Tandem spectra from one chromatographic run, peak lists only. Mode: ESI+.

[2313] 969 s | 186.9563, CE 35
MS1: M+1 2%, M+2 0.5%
Strong (25-100%)	115.0618, 125.0544, 145.9799
Medium (5-25%)	97.0723, 129.0017, 143.1096, 163.9859
Weak (0-5%)	136.0297, 169.1511

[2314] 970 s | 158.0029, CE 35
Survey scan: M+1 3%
Strong (25-100%)	107.0556, 117.0295

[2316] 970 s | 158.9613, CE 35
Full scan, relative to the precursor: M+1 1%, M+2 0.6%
Strong (25-100%)	97.0842
Medium (5-25%)	114.9086, 117.0391, 118.0226, 128.9704
Weak (0-5%)	101.0816

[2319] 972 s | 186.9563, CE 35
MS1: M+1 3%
Strong (25-100%)	115.0062, 145.9586
Medium (5-25%)	97.0491, 125.0616, 129.0085, 143.0085, 163.9893

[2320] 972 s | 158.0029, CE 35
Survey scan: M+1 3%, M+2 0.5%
Strong (25-100%)	107.0818, 117.0123

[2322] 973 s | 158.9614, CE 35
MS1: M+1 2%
Strong (25-100%)	97.0386
Medium (5-25%)	114.9828, 117.0307, 118.0735, 129.0019
Weak (0-5%)	77.1064, 101.0916, 107.0481

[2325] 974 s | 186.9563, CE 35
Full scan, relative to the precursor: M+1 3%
Strong (25-100%)	115.0762, 145.9431
Medium (5-25%)	97.0697, 125.0907, 129.0743, 142.9073, 163.9883

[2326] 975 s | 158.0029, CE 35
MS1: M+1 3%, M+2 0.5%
Strong (25-100%)	107.0854, 117.0400

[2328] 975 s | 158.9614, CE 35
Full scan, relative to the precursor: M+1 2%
Strong (25-100%)	97.0352
Medium (5-25%)	114.9962, 117.0866, 117.9853, 129.0410
Weak (0-5%)	101.0709, 107.0992

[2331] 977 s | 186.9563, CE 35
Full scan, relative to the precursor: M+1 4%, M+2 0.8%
Strong (25-100%)	115.0373, 125.0806, 145.9894
Medium (5-25%)	97.0640, 129.0365, 143.1238, 163.9528
Weak (0-5%)	88.1257, 169.0697

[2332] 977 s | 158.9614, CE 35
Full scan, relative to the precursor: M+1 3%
Strong (25-100%)	97.0574
Medium (5-25%)	114.9167, 117.0371, 117.9812, 128.9585
Weak (0-5%)	100.9427, 107.1144

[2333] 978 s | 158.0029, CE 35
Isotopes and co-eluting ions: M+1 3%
Strong (25-100%)	107.1158, 117.0036

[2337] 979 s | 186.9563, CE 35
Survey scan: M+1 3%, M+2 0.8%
Strong (25-100%)	115.0163, 145.9778
Medium (5-25%)	97.0489, 124.9913, 129.0023, 142.9600, 163.8529
Weak (0-5%)	88.0807

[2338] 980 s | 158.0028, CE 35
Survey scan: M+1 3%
Strong (25-100%)	107.0739, 117.0083

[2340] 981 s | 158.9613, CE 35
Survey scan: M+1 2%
Strong (25-100%)	97.0327
Medium (5-25%)	114.9000, 117.0694, 118.1091, 128.9737
Weak (0-5%)	101.0633, 107.1288

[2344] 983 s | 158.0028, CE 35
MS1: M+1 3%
Strong (25-100%)	107.0453, 117.0347

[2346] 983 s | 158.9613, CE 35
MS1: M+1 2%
Strong (25-100%)	97.0533
Medium (5-25%)	115.0081, 117.0853, 118.0738, 129.0858
Weak (0-5%)	100.9917, 107.1127

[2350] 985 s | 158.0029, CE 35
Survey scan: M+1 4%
Strong (25-100%)	107.0048, 117.0459

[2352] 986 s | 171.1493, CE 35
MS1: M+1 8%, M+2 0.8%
Strong (25-100%)	130.0840, 143.1686, 153.1085
Medium (5-25%)	127.0419, 129.1740, 135.1187, 149.8763, 156.1468
Weak (0-5%)	89.9485, 106.9339, 113.1331, 150.8697

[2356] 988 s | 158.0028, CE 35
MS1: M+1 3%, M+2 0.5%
Strong (25-100%)	107.0444, 117.0344

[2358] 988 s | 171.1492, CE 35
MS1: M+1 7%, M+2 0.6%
Strong (25-100%)	130.0550, 153.1203
Medium (5-25%)	97.1177, 126.1632, 126.9696, 129.0786, 135.1789, 150.0387, 155.9313
Weak (0-5%)	99.0820, 148.0818, 154.1808

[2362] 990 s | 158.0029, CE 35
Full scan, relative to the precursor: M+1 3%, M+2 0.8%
Strong (25-100%)	107.0205, 116.9920

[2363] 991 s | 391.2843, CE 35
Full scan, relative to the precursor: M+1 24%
Strong (25-100%)	149.0504, 278.8911
Medium (5-25%)	167.0703, 260.1224
Weak (0-5%)	259.1913, 260.8501

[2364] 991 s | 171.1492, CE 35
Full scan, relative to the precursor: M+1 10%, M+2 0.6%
Strong (25-100%)	72.1040, 130.0670, 153.0888
Medium (5-25%)	126.9928, 135.0952, 143.1281
Weak (0-5%)	77.0951, 109.0643, 111.0883, 113.0741, 129.0719, 141.1136, 148.1827, 150.1562

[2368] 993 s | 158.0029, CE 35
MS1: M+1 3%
Strong (25-100%)	107.0639, 117.0192

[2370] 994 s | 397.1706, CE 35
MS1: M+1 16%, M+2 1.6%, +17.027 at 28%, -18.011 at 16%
Strong (25-100%)	378.9202
Medium (5-25%)	306.9963, 310.0960, 360.7637
Weak (0-5%)	163.0840, 258.9367, 356.3514, 372.4278

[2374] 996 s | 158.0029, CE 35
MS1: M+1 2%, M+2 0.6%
Strong (25-100%)	107.0376, 117.0138

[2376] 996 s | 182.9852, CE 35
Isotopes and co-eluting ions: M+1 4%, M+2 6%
Strong (25-100%)	141.9902
Medium (5-25%)	138.9984
Weak (0-5%)	165.2046

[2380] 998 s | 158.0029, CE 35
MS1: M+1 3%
Strong (25-100%)	107.0143, 117.0327

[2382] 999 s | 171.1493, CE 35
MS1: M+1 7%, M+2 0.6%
Strong (25-100%)	89.1213
Medium (5-25%)	153.1316
Weak (0-5%)	130.0758

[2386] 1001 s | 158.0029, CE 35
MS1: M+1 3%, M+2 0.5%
Strong (25-100%)	107.0667, 117.0358

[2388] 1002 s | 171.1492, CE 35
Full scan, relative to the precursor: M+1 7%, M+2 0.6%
Strong (25-100%)	130.1401, 143.1591, 153.1999
Medium (5-25%)	97.1256, 109.0212, 111.0152, 125.0289, 127.1170, 135.1233, 150.0154
Weak (0-5%)	141.0639, 154.1188

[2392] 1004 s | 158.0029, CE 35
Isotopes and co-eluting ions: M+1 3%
Strong (25-100%)	107.0683, 117.0327

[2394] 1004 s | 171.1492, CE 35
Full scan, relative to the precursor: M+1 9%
Strong (25-100%)	130.1180, 153.1270
Medium (5-25%)	95.1244, 101.1370, 111.0910, 125.1103, 127.1519, 129.1090, 143.0638, 150.1461, 151.0949, 166.9732
Weak (0-5%)	81.1047, 87.0520, 90.0341, 154.1367, 171.1455

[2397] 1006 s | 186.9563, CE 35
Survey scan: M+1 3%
Strong (25-100%)	114.9839, 145.9595
Medium (5-25%)	97.0617, 125.0163, 128.9498, 143.1341, 163.9668
Weak (0-5%)	136.0699, 169.1822

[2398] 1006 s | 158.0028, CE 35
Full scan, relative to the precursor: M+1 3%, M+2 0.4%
Strong (25-100%)	107.0283, 117.0079

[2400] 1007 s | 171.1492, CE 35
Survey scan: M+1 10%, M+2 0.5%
Strong (25-100%)	130.0573, 153.1432
Medium (5-25%)	73.0974, 101.1363, 143.1273
Weak (0-5%)	80.9732, 114.0662, 127.0960, 141.9379, 151.0659

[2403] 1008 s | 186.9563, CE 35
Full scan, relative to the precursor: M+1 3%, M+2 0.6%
Strong (25-100%)	115.0316, 125.0114, 145.9198
Medium (5-25%)	97.0283, 128.9971, 142.8909, 163.8854
Weak (0-5%)	88.1073, 136.0761

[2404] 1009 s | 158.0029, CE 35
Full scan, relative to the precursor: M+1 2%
Strong (25-100%)	107.0348, 117.0065

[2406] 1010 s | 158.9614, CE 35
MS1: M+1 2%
Strong (25-100%)	97.0219
Medium (5-25%)	115.0161, 117.0563, 118.0397, 129.0260
Weak (0-5%)	100.9583, 107.1006

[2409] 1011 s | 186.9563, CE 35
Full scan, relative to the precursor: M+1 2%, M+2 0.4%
Strong (25-100%)	115.0419, 145.9646
Medium (5-25%)	97.0595, 125.0072, 129.0071, 143.0001, 163.9703
Weak (0-5%)	136.0132, 169.0607

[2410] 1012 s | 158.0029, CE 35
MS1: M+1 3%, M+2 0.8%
Strong (25-100%)	107.0540, 117.0214

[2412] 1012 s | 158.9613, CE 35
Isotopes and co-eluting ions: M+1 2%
Strong (25-100%)	97.0628
Medium (5-25%)	115.0093, 117.0673, 118.0403, 129.0772
Weak (0-5%)	100.9678, 107.1304

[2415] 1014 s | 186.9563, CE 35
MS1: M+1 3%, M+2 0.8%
Strong (25-100%)	115.0030, 145.9715
Medium (5-25%)	97.1295, 124.9999, 129.0722, 143.0120, 163.9680
Weak (0-5%)	88.1246, 169.1459

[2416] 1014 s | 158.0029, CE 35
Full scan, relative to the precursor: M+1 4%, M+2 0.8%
Strong (25-100%)	107.0184, 117.0305

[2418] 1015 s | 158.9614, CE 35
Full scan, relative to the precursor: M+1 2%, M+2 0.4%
Strong (25-100%)	97.0653
Medium (5-25%)	106.9908, 115.0184, 117.0382, 117.9902, 128.9964
Weak (0-5%)	101.0508

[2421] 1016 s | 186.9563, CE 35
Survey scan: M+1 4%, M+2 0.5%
Strong (25-100%)	114.9932, 145.9658
Medium (5-25%)	97.0492, 125.0132, 128.9749, 143.0230, 163.9713
Weak (0-5%)	169.0397

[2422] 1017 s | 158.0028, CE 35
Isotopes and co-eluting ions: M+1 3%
Strong (25-100%)	107.0241, 117.0390

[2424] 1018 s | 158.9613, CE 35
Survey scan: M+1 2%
Strong (25-100%)	97.0527
Medium (5-25%)	115.0460, 117.0330, 118.0959, 129.0271
Weak (0-5%)	101.0525, 107.1289

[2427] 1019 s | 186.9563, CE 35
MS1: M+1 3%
Strong (25-100%)	114.9907, 145.9758
Medium (5-25%)	97.0439, 124.9846, 128.9727, 142.9882, 163.8517

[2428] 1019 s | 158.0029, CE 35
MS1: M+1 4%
Strong (25-100%)	107.0567, 117.0143

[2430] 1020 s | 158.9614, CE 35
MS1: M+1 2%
Strong (25-100%)	97.0284
Medium (5-25%)	115.0500, 116.9856, 118.0292, 129.0138
Weak (0-5%)	101.0727, 107.0560

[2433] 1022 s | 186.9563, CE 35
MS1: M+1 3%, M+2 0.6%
Strong (25-100%)	114.9739, 145.9680
Medium (5-25%)	97.1341, 125.0665, 129.0857, 142.9626, 163.9937
Weak (0-5%)	169.1685

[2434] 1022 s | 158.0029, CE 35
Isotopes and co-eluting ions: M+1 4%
Strong (25-100%)	107.0363, 117.0234

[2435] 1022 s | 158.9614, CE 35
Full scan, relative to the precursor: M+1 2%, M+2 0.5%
Strong (25-100%)	97.0387
Medium (5-25%)	115.0173, 117.0659, 118.1219, 129.0764
Weak (0-5%)	77.1045, 101.0851, 107.0705

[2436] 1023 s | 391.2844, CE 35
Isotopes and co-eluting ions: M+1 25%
Strong (25-100%)	149.0638, 278.9524
Medium (5-25%)	167.0978, 259.9714
Weak (0-5%)	260.7234, 278.3369

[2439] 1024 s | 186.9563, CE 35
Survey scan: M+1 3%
Strong (25-100%)	115.0968, 145.9858
Medium (5-25%)	97.0280, 124.9790, 129.0107, 143.1082, 163.8799
Weak (0-5%)	135.9423, 142.0857, 169.1194

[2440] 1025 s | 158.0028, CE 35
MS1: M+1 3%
Strong (25-100%)	107.0564, 117.0293

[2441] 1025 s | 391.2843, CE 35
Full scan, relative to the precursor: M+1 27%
Strong (25-100%)	149.0423, 278.8376
Medium (5-25%)	167.0792
Weak (0-5%)	259.0808, 259.9752, 260.7712, 373.1704

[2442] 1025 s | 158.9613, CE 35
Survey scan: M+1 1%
Strong (25-100%)	97.0498
Medium (5-25%)	115.1110, 116.9833, 118.0350, 129.1008
Weak (0-5%)	101.0234, 107.0336

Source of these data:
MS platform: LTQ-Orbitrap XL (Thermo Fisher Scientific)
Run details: blank or medium control
Data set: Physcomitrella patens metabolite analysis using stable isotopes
